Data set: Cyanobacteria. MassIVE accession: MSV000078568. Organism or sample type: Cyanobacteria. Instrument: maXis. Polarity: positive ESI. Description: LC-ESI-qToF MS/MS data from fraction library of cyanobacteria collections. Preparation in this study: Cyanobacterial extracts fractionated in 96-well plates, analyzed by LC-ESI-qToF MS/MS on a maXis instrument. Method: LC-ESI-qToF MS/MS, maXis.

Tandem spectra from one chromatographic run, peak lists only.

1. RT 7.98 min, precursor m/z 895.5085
{"Mz": [146.0337, 182.1143, 241.0686, 243.0908, 301.0901, 315.1055, 329.1211, 369.1550, 373.1055, 377.2669, 387.1312, 397.1510, 443.1902, 473.3214, 497.3061, 498.3203, 543.2900, 569.3273, 570.3371, 572.3450, 613.3537, 624.3840, 625.3550, 626.3583, 665.3885, 697.3675, 704.3643, 766.4274, 845.4921, 847.4702, 848.4645, 849.4606, 861.4929, 892.4838, 893.5071, 895.5024],
 "I": [5, 5, 5, 5, 9, 7, 6, 8, 6, 6, 5, 4, 6, 5, 13, 8, 5, 17, 5, 5, 7, 7, 27, 5, 15, 6, 5, 7, 5, 5, 5, 6, 8, 6, 32, 100]}

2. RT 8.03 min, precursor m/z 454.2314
{"Mz": [131.0621, 166.9978, 179.0733, 198.0791, 253.0717, 259.0624, 263.2146, 264.0193, 273.0896, 275.0435, 279.1804, 286.1215, 289.2136, 293.0622, 296.1289, 307.0927, 313.2126, 316.0900, 328.1814, 335.1662, 341.6761, 344.1510, 346.1570, 350.6783, 351.1592, 360.2544, 365.7110, 404.3188, 405.1957, 405.6646, 413.1914, 415.1965, 434.2259, 438.7390, 442.8257, 454.2331],
 "I": [26, 24, 25, 23, 24, 23, 26, 27, 23, 43, 26, 34, 23, 27, 50, 31, 25, 24, 33, 27, 23, 25, 27, 23, 30, 23, 25, 28, 49, 26, 30, 26, 25, 23, 27, 100]}

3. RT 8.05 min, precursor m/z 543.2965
{"Mz": [142.9450, 144.9341, 159.1094, 162.0933, 247.1321, 291.0983, 301.1157, 309.2426, 309.6718, 311.2534, 313.2687, 323.2565, 331.2241, 332.2245, 339.1420, 341.2124, 351.2260, 365.3026, 369.2857, 381.3030, 412.3904, 419.2004, 423.3446, 424.3443, 425.2983, 474.9202, 478.3878, 480.4840, 489.5045, 494.2806, 498.4977, 512.3190, 520.8461, 523.4429, 541.3746, 543.2933],
 "I": [9, 9, 7, 7, 6, 7, 6, 7, 9, 7, 7, 7, 7, 7, 6, 8, 6, 8, 8, 7, 7, 8, 100, 26, 10, 7, 7, 11, 9, 8, 8, 6, 6, 7, 9, 96]}

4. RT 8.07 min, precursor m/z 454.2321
{"Mz": [123.1178, 131.0005, 137.0578, 158.9915, 163.0754, 164.9898, 169.0235, 187.0354, 191.0168, 195.0430, 204.0079, 211.0090, 219.1819, 244.1748, 292.1520, 297.1433, 313.1087, 313.2053, 320.1899, 321.1736, 333.1067, 338.1597, 341.2418, 345.6606, 355.1656, 357.1760, 365.7106, 371.6762, 373.1650, 388.1784, 426.2182, 428.6954, 435.3973, 444.7120, 452.3659, 454.2285],
 "I": [50, 60, 51, 48, 55, 62, 69, 53, 49, 48, 48, 52, 52, 61, 52, 62, 50, 51, 64, 68, 49, 54, 50, 49, 52, 56, 56, 55, 53, 51, 69, 64, 49, 68, 57, 100]}

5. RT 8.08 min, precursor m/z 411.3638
{"Mz": [131.0824, 150.0729, 161.1014, 171.0366, 184.0450, 189.0741, 199.1503, 205.0211, 207.0151, 215.1022, 217.1035, 217.1240, 219.1347, 227.1468, 251.0806, 269.1794, 273.9516, 274.0801, 297.2599, 304.1556, 311.2673, 324.2053, 343.2189, 353.2131, 357.0688, 371.1659, 371.2112, 371.7950, 373.2202, 386.2005, 390.8808, 394.3276, 396.2903, 403.2264, 409.3083, 411.3597],
 "I": [35, 33, 29, 27, 37, 29, 29, 26, 28, 31, 31, 29, 27, 35, 42, 29, 35, 28, 26, 35, 30, 32, 27, 30, 33, 47, 33, 39, 36, 33, 29, 30, 31, 29, 29, 100]}

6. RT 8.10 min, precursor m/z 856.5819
{"Mz": [117.0720, 133.1000, 145.1017, 203.1445, 211.0609, 281.1935, 301.0810, 313.1734, 313.2738, 314.2450, 314.2762, 339.2408, 392.2316, 411.3116, 448.8007, 454.3073, 458.3208, 491.2362, 503.2680, 600.7755, 672.4274, 682.4565, 689.4415, 690.8742, 694.4432, 754.7876, 760.8364, 778.7111, 820.4958, 824.5527, 825.5440, 826.5529, 839.9364, 852.5096, 853.5402, 856.5731],
 "I": [4, 4, 5, 4, 4, 4, 4, 4, 5, 4, 4, 4, 5, 7, 4, 4, 4, 4, 4, 4, 5, 4, 6, 4, 5, 4, 4, 4, 5, 11, 5, 5, 4, 4, 7, 100]}

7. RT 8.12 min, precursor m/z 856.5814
{"Mz": [99.0801, 139.0479, 158.9563, 164.1191, 166.0909, 177.1023, 199.1420, 207.1612, 243.1402, 259.1295, 313.2735, 375.2575, 379.1613, 406.7272, 436.3281, 449.3324, 518.3417, 582.3714, 617.7094, 629.4886, 638.7355, 643.1546, 674.4544, 675.4455, 723.4225, 748.3333, 801.3003, 809.0432, 810.8954, 815.4490, 824.5486, 825.5580, 853.5180, 854.5496, 854.9955, 856.5760],
 "I": [6, 5, 6, 6, 6, 6, 5, 6, 5, 5, 14, 5, 5, 5, 7, 5, 7, 6, 5, 5, 5, 6, 7, 6, 6, 6, 5, 5, 5, 5, 5, 6, 6, 11, 7, 100]}

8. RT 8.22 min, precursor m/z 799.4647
{"Mz": [95.0991, 126.0657, 147.0695, 183.1226, 187.1441, 239.1160, 267.1032, 302.0866, 313.2769, 315.1064, 354.2534, 371.1696, 373.1110, 385.1795, 465.1677, 487.7426, 489.2412, 537.2517, 561.2742, 562.2664, 575.2789, 577.2918, 589.2996, 617.3254, 632.3470, 671.3727, 672.3826, 701.3879, 727.7375, 772.8733, 781.4402, 795.4835, 796.5478, 796.6019, 797.4502, 799.4552],
 "I": [4, 5, 5, 5, 6, 4, 5, 4, 7, 5, 5, 6, 5, 7, 6, 4, 5, 6, 8, 7, 5, 5, 6, 7, 10, 9, 9, 8, 4, 5, 12, 6, 6, 6, 5, 100]}

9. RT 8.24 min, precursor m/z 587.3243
{"Mz": [134.0155, 165.1279, 191.1571, 198.9146, 201.1073, 231.1087, 238.1386, 242.9231, 244.8159, 281.1369, 287.1725, 304.2602, 311.9210, 314.2876, 359.1066, 389.2693, 393.3561, 395.1740, 400.3343, 411.3620, 423.3528, 429.3056, 431.2419, 452.3583, 453.3452, 467.3622, 468.3804, 487.8282, 507.3642, 508.4477, 546.3190, 558.7729, 583.3950, 585.3174, 585.5651, 587.3209],
 "I": [7, 6, 6, 9, 7, 7, 7, 7, 10, 17, 6, 8, 7, 6, 8, 6, 13, 8, 7, 14, 10, 7, 7, 6, 7, 7, 6, 6, 7, 7, 7, 8, 8, 7, 6, 100]}

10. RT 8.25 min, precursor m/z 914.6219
{"Mz": [130.0691, 158.9639, 180.1374, 237.0802, 259.0782, 299.0746, 301.0926, 305.2362, 315.1014, 335.2716, 348.1035, 359.1556, 371.1929, 388.1785, 401.1479, 402.1482, 489.1655, 497.3001, 544.3019, 552.2477, 575.2528, 578.2257, 633.3346, 656.2840, 673.3102, 721.3951, 738.4244, 845.9410, 848.4668, 854.0589, 882.5948, 910.4933, 911.4997, 912.5271, 912.6555, 914.6144],
 "I": [12, 13, 11, 11, 12, 17, 11, 16, 18, 12, 11, 10, 10, 12, 12, 11, 12, 15, 12, 11, 11, 14, 11, 10, 12, 10, 12, 14, 11, 11, 18, 32, 45, 41, 12, 100]}

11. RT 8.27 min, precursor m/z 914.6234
{"Mz": [181.1245, 225.1028, 226.9850, 249.1857, 249.7925, 252.0783, 257.0416, 259.1487, 293.1258, 294.9961, 370.1717, 379.1691, 430.3702, 465.1812, 511.1260, 516.2278, 520.1888, 542.2700, 616.2708, 659.3673, 663.3290, 691.3928, 712.3654, 726.3753, 737.3486, 825.4471, 828.2225, 838.0980, 854.0764, 882.5843, 883.6185, 910.4973, 911.5060, 912.5001, 912.6878, 914.6164],
 "I": [9, 10, 10, 11, 9, 9, 10, 11, 11, 9, 10, 9, 10, 9, 9, 9, 10, 10, 11, 11, 11, 9, 12, 10, 10, 12, 10, 9, 9, 20, 10, 20, 58, 42, 11, 100]}

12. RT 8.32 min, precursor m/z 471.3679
{"Mz": [143.0832, 148.0078, 155.0710, 170.9744, 212.0398, 216.1781, 230.0269, 232.1479, 245.0311, 246.2008, 271.1460, 275.0633, 280.1736, 282.0891, 283.1364, 309.1365, 314.2773, 341.2643, 347.0871, 357.8634, 369.1331, 380.1468, 391.2042, 394.3218, 399.2681, 401.2790, 418.1013, 446.2121, 453.3456, 454.2572, 455.3098, 460.7066, 469.1092, 469.3194, 469.5446, 471.3658],
 "I": [4, 4, 4, 4, 4, 5, 5, 4, 6, 4, 5, 4, 4, 6, 4, 4, 4, 4, 4, 4, 5, 4, 4, 6, 4, 5, 4, 4, 5, 4, 4, 4, 4, 8, 4, 100]}
